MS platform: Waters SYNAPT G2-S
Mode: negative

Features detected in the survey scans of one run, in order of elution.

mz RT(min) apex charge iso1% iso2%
201.859 10.40 4.9e2 - - -
365.074 10.42 8.2e2 1 22 -
405.067 10.43 5.7e2 1 35 -
862.589 10.43 3.7e2 1 77 -
433.060 10.43 3.4e2 - - -
323.108 10.43 3.4e2 - - -
837.582 10.46 6.3e2 - - -
307.159 10.46 3.5e2 - - -
136.892 10.50 6.7e2 - - -
862.603 10.50 3.6e2 1 78 -
904.572 10.50 3.3e2 - - -
100.933 10.51 1.4e3 - - -
837.588 10.51 1.1e3 1 34 -
599.322 10.51 3.6e2 - - -
379.160 10.53 3.9e2 - - -
838.591 10.53 3.2e2 - - -
327.127 10.58 6.3e2 - - -
836.583 10.62 1.8e3 - - -
469.227 10.62 5.4e2 - - -
369.302 10.62 4.2e2 - - -
453.396 10.66 4.8e2 - - -
491.361 10.66 4.1e2 - - -
776.560 10.66 3.5e2 - - -
339.199 10.66 3.5e2 - - -
283.265 10.68 4.8e3 1 13 -
381.196 10.68 3.4e3 1 16 -
411.185 10.68 1.3e3 1 38 -
351.252 10.68 7.1e2 - - -
193.087 10.68 5.6e2 - - -
309.280 10.68 3.5e2 - - -
409.311 10.70 3.3e3 - - -
409.206 10.70 3.3e3 1 33 -
296.947 10.70 3.1e2 - - -
365.140 10.73 3.5e2 - - -
279.164 10.75 5.1e3 1 15 5
319.159 10.75 8.7e2 - - -
377.162 10.75 6.9e2 - - -
476.278 10.83 3.8e2 - - -
321.174 10.85 3.1e3 1 18 -
354.145 10.85 3.6e2 - - -
383.318 10.88 7.6e2 - - -
327.128 10.90 6.2e2 - - -
187.098 10.90 3.4e2 - - -
529.067 10.91 4.1e2 - - -
453.125 10.91 3.4e2 - - -
421.188 10.93 5.2e2 - - -
323.169 10.95 3.3e2 - - -
489.215 11.03 6.6e2 - - -
467.285 11.05 1.0e3 1 25 -
521.153 11.05 5.9e2 1 30 -
497.152 11.05 3.3e2 - - -
465.215 11.06 3.4e2 - - -
323.190 11.10 1.9e3 1 20 -
411.096 11.10 3.9e2 - - -
296.180 11.10 3.4e2 - - -
361.167 11.11 1.4e3 1 19 -
183.012 11.11 4.6e2 - - -
433.098 11.11 3.5e2 - - -
351.141 11.11 3.2e2 - - -
441.254 11.13 3.1e3 1 24 7
393.105 11.15 5.3e2 1 27 -
451.091 11.15 3.6e2 - - -
377.141 11.15 3.4e2 - - -
379.157 11.17 1.0e3 - - -
313.166 11.17 9.5e2 1 29 -
485.280 11.19 1.7e3 1 29 -
529.307 11.19 9.7e2 1 34 -
573.339 11.21 3.8e2 - - -
144.923 11.25 1.0e3 - - -
200.996 11.26 5.3e2 - - -
367.216 11.28 1.2e3 - - -
209.079 11.33 3.3e2 - - -
188.987 11.35 3.2e2 - - -
382.176 11.41 3.1e2 - - -
411.243 11.43 5.2e2 1 38 -
244.976 11.43 3.5e2 - - -
327.185 11.48 7.1e2 - - -
369.175 11.48 4.6e2 - - -
667.514 11.48 3.7e2 1 49 -
497.259 11.50 5.6e2 - - -
405.194 11.51 3.2e2 - - -
307.195 11.53 1.5e3 1 25 -
425.111 11.56 3.6e2 - - -
393.172 11.59 8.9e2 1 23 -
455.270 11.59 3.3e2 - - -
411.221 11.61 1.9e3 1 40 -
327.192 11.61 3.7e2 - - -
357.162 11.71 3.4e2 - - -
362.238 11.74 4.2e2 - - -
381.232 11.76 3.1e3 1 25 6
349.002 11.79 5.4e2 - - -
393.175 11.79 4.0e2 - - -
411.351 11.85 4.6e2 - - -
836.586 11.85 3.3e2 - - -
349.205 11.88 4.5e2 - - -
426.262 11.88 3.8e2 - - -
351.221 11.90 5.6e2 - - -
248.961 11.93 5.9e2 - - -
321.211 11.94 2.8e3 1 26 9
481.299 11.96 5.5e2 1 28 -
